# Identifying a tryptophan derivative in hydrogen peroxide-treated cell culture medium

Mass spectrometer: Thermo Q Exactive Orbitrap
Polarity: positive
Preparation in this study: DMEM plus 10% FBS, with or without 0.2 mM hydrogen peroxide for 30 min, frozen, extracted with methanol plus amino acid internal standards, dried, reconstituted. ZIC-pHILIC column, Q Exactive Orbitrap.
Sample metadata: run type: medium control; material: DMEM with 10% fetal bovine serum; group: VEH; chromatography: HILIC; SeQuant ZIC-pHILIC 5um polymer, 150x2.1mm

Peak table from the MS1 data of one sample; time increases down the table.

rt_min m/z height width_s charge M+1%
19.06 137.1032 1.5e6 23 - -
19.06 74.0970 1.4e6 134 - -
19.06 84.0813 1.4e6 26 - -
19.06 169.0944 8.7e5 23 1 3
19.06 90.0950 6.8e5 25 - -
20.04 175.1185 3.4e7 35 1 7
20.06 176.1158 3.9e5 31 1 6
20.08 185.1267 2.8e7 33 1 0
20.08 184.1236 1.2e6 32 - -
20.08 123.0403 1.2e6 576 - -
20.28 139.0176 1.2e6 576 - -
20.55 97.9917 6.7e5 574 - -
23.97 234.0765 9.6e5 226 - -
23.97 143.0394 6.1e5 230 1 3
24.56 128.9798 2.6e6 12 - -
24.56 168.9848 4.7e5 14 - -
24.59 696.8185 5.7e5 22 1 15
24.59 129.0328 5.2e5 14 - -
24.59 128.8730 4.5e5 8 - -
24.59 303.5227 3.9e5 8 - -
24.63 526.8818 1.0e7 27 - -
24.63 632.8459 5.8e6 25 1 9
24.63 424.8630 4.6e6 27 1 5
24.63 694.8461 3.9e6 23 - -
24.63 570.8457 3.3e6 25 1 7
24.63 884.7923 2.1e6 22 1 15
24.63 314.9016 1.4e6 27 - -
24.63 738.8099 1.2e6 23 1 12
24.63 705.8368 1.2e6 22 1 14
24.63 621.8548 1.1e6 25 1 11
24.63 685.8278 9.5e5 23 1 15
24.63 590.8545 9.0e5 25 1 13
24.63 822.7921 8.6e5 22 1 18
24.63 769.8100 8.5e5 22 - -
24.63 698.7914 8.2e5 22 - -
24.63 926.7833 7.6e5 20 - -
24.63 636.7914 7.5e5 23 1 12
24.63 358.8914 7.0e5 27 - -
24.63 658.7733 6.9e5 23 - -
24.63 831.8102 6.8e5 20 - -
